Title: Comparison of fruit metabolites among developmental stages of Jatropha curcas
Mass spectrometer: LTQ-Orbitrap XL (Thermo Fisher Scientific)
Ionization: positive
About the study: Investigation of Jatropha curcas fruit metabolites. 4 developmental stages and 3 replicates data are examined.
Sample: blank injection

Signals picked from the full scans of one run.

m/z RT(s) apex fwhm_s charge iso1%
178.037 544 5.0e4 64 - -
107.070 544 4.6e4 83 - -
258.206 544 3.4e4 19 - -
1080.886 544 2.8e4 15 - -
309.987 544 2.6e4 9 - -
186.076 544 2.4e4 26 - -
343.303 544 2.2e4 71 - -
579.267 544 1.7e4 9 - -
103.088 544 1.5e4 24 - -
310.016 546 3.9e4 30 - -
577.159 546 1.8e4 34 - -
218.175 546 1.5e4 60 - -
217.162 548 2.5e4 354 - -
215.164 548 2.1e4 77 - -
333.097 548 1.8e4 34 - -
198.131 548 1.5e4 19 - -
546.946 550 2.2e4 17 - -
579.943 550 2.1e4 36 - -
240.048 550 1.7e4 24 - -
577.111 550 1.5e4 24 - -
170.066 551 1.6e4 30 - -
188.729 553 3.1e4 120 - -
329.324 553 3.0e4 84 - -
141.091 553 2.8e4 19 - -
755.063 553 2.4e4 144 - -
419.442 553 2.1e4 9 - -
117.091 553 1.8e4 43 - -
271.078 553 1.8e4 95 - -
179.990 555 2.8e4 131 - -
236.164 555 2.0e4 34 - -
233.096 555 1.7e4 28 - -
577.123 557 3.4e4 13 - -
205.030 559 2.4e4 56 - -
199.235 559 2.2e4 36 - -
352.339 559 2.1e4 66 - -
160.007 559 1.8e4 37 - -
184.112 559 1.6e4 21 - -
344.316 559 1.6e4 13 - -
307.989 561 2.5e4 81 - -
559.253 561 2.4e4 47 - -
1080.218 561 2.3e4 13 - -
576.995 561 2.2e4 41 - -
556.941 561 1.8e4 21 - -
179.070 563 4.2e4 67 - -
826.911 563 3.2e4 43 - -
554.263 563 2.4e4 43 3 109
251.034 563 1.9e4 19 - -
564.935 563 1.9e4 24 - -
333.097 563 1.8e4 15 - -
197.096 563 1.8e4 17 - -
216.207 563 1.4e4 26 - -
169.122 565 3.0e4 49 - -
577.040 565 2.6e4 19 - -
235.176 566 5.7e4 37 - -
184.969 566 3.3e4 114 - -
101.096 566 2.6e4 66 - -
810.890 566 2.2e4 22 - -
195.044 566 2.0e4 142 - -
609.264 566 1.8e4 24 - -
204.159 566 1.6e4 22 - -
547.935 566 1.5e4 9 - -
155.107 568 5.4e4 131 - -
121.126 568 4.2e4 19 - -
235.172 568 2.2e4 43 - -
635.296 568 1.9e4 51 - -
257.116 568 1.4e4 13 - -
235.187 570 5.1e4 37 - -
612.208 570 3.7e4 144 - -
570.826 570 2.5e4 32 - -
191.049 570 1.8e4 34 - -
286.015 570 1.8e4 19 - -
834.909 572 7.6e4 36 - -
113.060 572 4.1e4 47 - -
143.070 572 2.4e4 26 - -
810.449 572 2.3e4 19 - -
123.127 572 2.1e4 107 - -
577.031 572 1.7e4 17 - -
641.270 574 4.7e4 19 - -
126.998 574 2.8e4 84 - -
100.084 574 2.5e4 62 - -
235.191 574 2.3e4 62 - -
300.253 574 2.2e4 150 - -
169.045 574 2.1e4 118 - -
1140.655 574 2.1e4 54 - -
230.175 574 1.9e4 210 - -
577.148 574 1.8e4 49 - -
129.055 574 1.7e4 56 - -
548.597 576 7.3e4 43 - -
173.117 576 4.6e4 21 - -
163.060 576 3.1e4 96 - -
157.086 576 2.7e4 60 - -
577.186 576 2.6e4 17 - -
188.716 576 2.1e4 260 - -
376.049 576 2.0e4 43 - -
577.234 576 1.6e4 34 - -
188.701 576 1.4e4 39 - -
235.186 578 6.1e4 118 - -
121.124 578 5.2e4 15 - -
188.726 578 2.7e4 213 - -
577.084 578 2.3e4 22 - -
833.410 578 1.4e4 13 - -
221.060 579 5.6e4 9 - -
419.191 579 4.4e4 51 - -
207.026 579 4.2e4 15 - -
141.091 579 3.5e4 26 - -
202.029 579 3.5e4 8 - -
535.270 579 3.4e4 37 - -
197.081 579 2.9e4 11 - -
213.073 579 2.2e4 187 - -
412.452 579 2.0e4 13 - -
185.154 579 2.0e4 60 - -
199.239 579 2.0e4 39 - -
1080.552 581 3.1e4 28 - -
580.928 581 1.9e4 19 - -
547.934 581 1.7e4 11 - -
578.311 581 1.7e4 19 - -
171.992 581 1.6e4 28 - -
191.086 581 1.6e4 30 - -
822.408 581 1.5e4 17 - -
153.016 583 6.8e4 86 - -
235.188 583 3.4e4 17 - -
577.011 583 2.8e4 32 - -
554.936 583 1.8e4 28 - -
230.097 583 1.8e4 43 - -
251.175 583 1.7e4 15 - -
135.005 583 1.6e4 47 - -
576.975 583 1.4e4 13 - -
419.442 585 3.0e4 34 - -
199.237 585 2.3e4 30 - -
110.020 585 2.2e4 22 - -
311.001 585 1.8e4 60 - -
577.066 585 1.8e4 19 - -
472.436 585 1.6e4 13 - -
376.027 585 1.5e4 19 - -
241.216 587 3.0e4 47 - -
158.000 587 2.3e4 47 - -
564.333 587 1.9e4 26 - -
240.048 587 1.6e4 13 - -
235.192 589 2.4e4 19 - -
145.035 589 2.2e4 52 - -
111.020 589 2.1e4 7 - -
577.043 589 2.1e4 15 - -
253.216 591 3.2e4 54 - -
186.044 591 1.7e4 34 - -
221.024 591 1.6e4 19 - -
135.102 591 1.5e4 21 - -
116.971 591 1.4e4 26 - -
413.266 593 1.9e4 21 - -
1149.763 593 1.7e4 79 - -
184.112 593 1.4e4 19 - -
826.409 594 2.2e4 41 - -
556.607 594 2.0e4 32 - -
552.355 596 5.3e4 30 - -
380.042 596 2.4e4 32 - -
199.241 596 2.3e4 28 - -
193.143 596 2.3e4 50 - -
411.203 596 2.2e4 13 - -
239.237 596 2.0e4 15 - -
1133.742 596 1.8e4 26 - -
558.919 598 3.6e4 13 - -
116.143 598 2.0e4 21 - -
158.005 600 2.0e4 13 - -
577.051 600 1.9e4 35 - -
198.132 600 1.7e4 24 - -
300.289 602 5.6e4 362 - -
577.104 602 1.9e4 22 - -
324.217 602 1.8e4 88 - -
143.070 602 1.8e4 58 - -
159.113 602 1.4e4 26 - -
188.727 604 2.7e4 129 - -
333.097 604 2.3e4 82 - -
122.019 604 2.2e4 90 - -
327.123 604 1.7e4 19 - -
169.086 604 1.7e4 30 - -
157.999 606 2.3e4 17 - -
108.988 606 2.0e4 15 - -
241.068 606 1.8e4 48 - -
235.176 608 5.6e4 34 - -
185.117 608 3.1e4 58 - -
810.389 608 2.5e4 20 - -
209.096 608 2.1e4 30 - -
188.761 608 1.5e4 69 - -
178.037 609 3.6e4 32 - -
235.170 609 2.3e4 13 - -
236.164 609 2.0e4 127 - -
554.263 609 1.9e4 15 - -
171.992 609 1.8e4 11 - -
232.169 609 1.5e4 9 - -
150.058 611 6.3e4 116 - -
291.050 611 2.7e4 39 - -
235.171 611 2.2e4 11 - -
273.040 613 5.5e4 169 - -
141.091 613 4.0e4 11 - -
188.735 613 2.4e4 215 - -
545.272 613 2.3e4 17 - -
576.939 613 2.1e4 15 - -
416.702 613 1.8e4 13 - -
412.451 613 1.8e4 22 - -
269.247 615 5.6e4 359 - -
214.065 615 2.8e4 41 - -
170.066 615 1.8e4 13 - -
143.034 615 1.8e4 69 - -
157.122 617 2.6e4 140 - -
556.607 617 1.7e4 21 - -
535.604 617 1.5e4 22 - -
235.190 619 1.9e4 17 - -
111.117 619 1.9e4 58 - -
230.993 621 3.3e4 65 - -
196.091 621 2.2e4 60 - -
464.373 622 1.9e4 112 - -
238.201 622 1.6e4 26 - -
178.037 624 4.9e4 13 - -
141.091 624 3.5e4 36 - -
415.950 624 2.7e4 17 - -
580.594 624 2.6e4 32 - -
578.310 624 1.9e4 13 - -
228.996 624 1.8e4 84 - -
220.039 624 1.7e4 9 - -
251.185 624 1.6e4 15 - -
251.071 624 1.5e4 24 - -
215.164 626 1.9e4 45 - -
206.023 626 1.6e4 21 - -
223.063 626 1.6e4 41 - -
118.086 626 1.5e4 30 - -
137.132 628 4.4e4 135 - -
227.164 628 3.0e4 88 - -
826.911 628 2.4e4 54 - -
556.941 628 2.2e4 30 - -
470.357 628 1.6e4 47 - -
171.992 628 1.5e4 28 - -
472.436 628 1.5e4 11 - -
271.061 630 1.7e4 30 - -
188.129 630 1.6e4 13 - -
211.169 630 1.6e4 24 - -
213.185 630 1.4e4 34 - -
579.943 632 4.0e4 19 - -
272.258 632 1.8e4 26 - -
413.266 632 1.7e4 15 - -
129.055 632 1.7e4 41 - -
285.221 632 1.4e4 17 - -
312.013 634 3.1e4 13 - -
577.170 634 2.8e4 21 - -
577.192 634 2.5e4 11 - -
101.096 636 2.5e4 34 - -
343.303 636 1.8e4 13 - -
265.252 636 1.5e4 17 - -
383.032 636 1.5e4 13 - -
416.199 636 1.5e4 28 - -
127.075 637 3.6e4 99 - -
577.119 637 2.0e4 30 - -
1080.218 637 2.0e4 22 - -
173.099 637 1.5e4 21 - -
118.068 637 1.4e4 43 - -
178.037 639 4.7e4 24 - -
235.169 639 3.7e4 66 - -
642.274 639 1.6e4 13 - -
577.335 639 1.6e4 13 - -
121.120 641 3.6e4 28 - -
286.015 641 2.3e4 24 - -
186.044 641 1.9e4 32 - -
562.336 641 1.8e4 17 - -
577.037 641 1.6e4 17 - -
372.319 641 1.6e4 43 - -
233.096 641 1.5e4 15 - -
419.191 643 3.6e4 11 - -
411.203 643 2.6e4 11 - -
577.233 643 1.4e4 13 - -
267.232 643 1.4e4 21 - -
255.120 645 6.6e4 311 - -
129.127 645 4.3e4 331 - -
201.148 645 2.3e4 195 - -
215.164 645 1.9e4 120 - -
311.001 645 1.8e4 53 - -
240.048 645 1.7e4 34 - -
111.020 647 3.0e4 23 - -
265.104 647 2.5e4 30 - -
609.266 647 1.8e4 13 - -
159.113 647 1.6e4 17 - -
228.034 647 1.4e4 30 - -
145.050 649 8.0e4 307 - -
235.185 649 7.1e4 51 - -
284.266 649 6.8e4 266 - -
380.042 649 3.5e4 26 - -
580.594 649 2.9e4 36 - -
577.057 649 2.6e4 23 - -
810.445 649 2.2e4 39 - -
810.389 649 2.1e4 51 2 118
376.048 649 2.0e4 24 - -
255.029 649 1.8e4 23 - -
376.029 649 1.7e4 24 - -
209.096 649 1.7e4 32 - -
184.969 649 1.7e4 56 - -
564.333 649 1.6e4 43 - -
251.034 649 1.5e4 30 - -
153.016 651 6.1e4 30 - -
256.235 651 1.9e4 13 - -
569.265 651 1.7e4 24 - -
576.839 651 1.5e4 9 - -
579.943 652 3.1e4 13 - -
556.607 652 2.6e4 30 - -
151.018 652 2.2e4 127 - -
283.115 654 4.2e4 148 - -
307.990 654 3.2e4 66 - -
576.991 654 2.3e4 17 - -
188.129 654 2.2e4 13 - -
309.986 654 1.9e4 36 - -
191.049 654 1.8e4 17 - -
257.116 654 1.7e4 30 - -
316.284 654 1.4e4 23 - -
109.101 654 1.4e4 17 - -
235.190 656 2.3e4 77 - -
239.237 656 1.9e4 38 - -
116.143 656 1.8e4 68 - -
221.023 656 1.6e4 21 - -
286.274 658 1.4e4 17 - -
753.066 660 2.6e4 21 - -
534.936 662 5.2e4 19 - -
171.138 662 3.8e4 45 - -
235.191 662 2.4e4 19 - -
196.091 662 1.5e4 41 - -
548.597 664 7.0e4 21 - -
153.016 664 3.7e4 7 - -
159.084 664 3.0e4 43 - -
548.269 664 2.9e4 51 - -
577.217 664 2.5e4 11 - -
141.091 666 3.4e4 28 - -
145.086 666 3.2e4 11 - -
558.585 666 2.9e4 17 - -
244.191 666 2.5e4 172 - -
252.071 666 1.8e4 15 - -
184.112 666 1.8e4 58 - -
116.976 667 4.4e4 198 - -
535.270 667 3.6e4 9 - -
143.107 667 3.4e4 80 - -
199.241 667 2.4e4 103 - -
197.154 667 2.2e4 111 - -
577.284 667 2.0e4 17 - -
810.377 667 1.7e4 36 - -
185.985 667 1.5e4 23 - -
235.175 669 6.0e4 51 - -
579.275 669 3.3e4 19 - -
184.985 669 1.8e4 101 - -
251.175 669 1.5e4 8 - -
197.096 669 1.5e4 36 - -
238.095 669 1.5e4 11 - -
577.321 671 1.5e4 19 - -
170.066 671 1.4e4 30 - -
415.448 673 4.5e4 47 - -
199.244 673 2.7e4 75 - -
580.928 673 2.6e4 36 - -
343.303 673 2.5e4 86 - -
111.117 673 2.2e4 94 - -
810.451 673 2.2e4 15 2 93
577.402 673 1.9e4 17 - -
171.992 673 1.7e4 21 - -
256.235 673 1.6e4 52 - -
199.169 673 1.6e4 62 - -
378.023 673 1.6e4 39 - -
238.201 673 1.4e4 19 - -
577.415 673 1.4e4 13 - -
145.035 675 1.9e4 49 - -
220.039 675 1.5e4 11 - -
577.345 677 1.7e4 9 - -
103.088 677 1.5e4 45 - -
153.016 679 5.9e4 24 - -
157.999 679 2.3e4 41 - -
419.316 679 1.5e4 9 - -
191.049 681 1.5e4 28 - -
190.995 683 8.1e4 144 - -
131.070 683 2.6e4 247 - -
217.162 683 2.4e4 34 - -
265.252 683 2.0e4 36 - -
376.048 683 1.7e4 26 - -
269.211 684 4.0e4 183 - -
826.911 684 2.4e4 38 - -
577.484 684 1.8e4 17 - -
188.758 684 1.4e4 62 - -
188.726 686 2.7e4 75 - -
171.101 686 2.2e4 129 - -
843.452 686 2.0e4 17 - -
309.989 686 2.0e4 51 - -
309.004 686 2.0e4 67 - -
376.026 686 1.9e4 53 - -
314.305 686 1.9e4 51 - -
416.702 686 1.7e4 13 - -
193.143 686 1.7e4 77 - -
141.091 688 4.2e4 26 - -
612.289 688 2.8e4 103 - -
199.237 688 2.7e4 86 - -
1080.553 688 2.6e4 22 - -
213.185 688 1.9e4 79 - -
213.112 688 1.9e4 38 - -
285.221 688 1.8e4 32 - -
580.272 688 1.5e4 11 - -
555.601 690 3.0e4 9 - -
255.195 690 2.5e4 204 - -
820.417 690 2.0e4 47 - -
272.222 692 2.8e4 114 - -
102.095 692 1.9e4 19 - -
106.992 694 6.3e4 86 - -
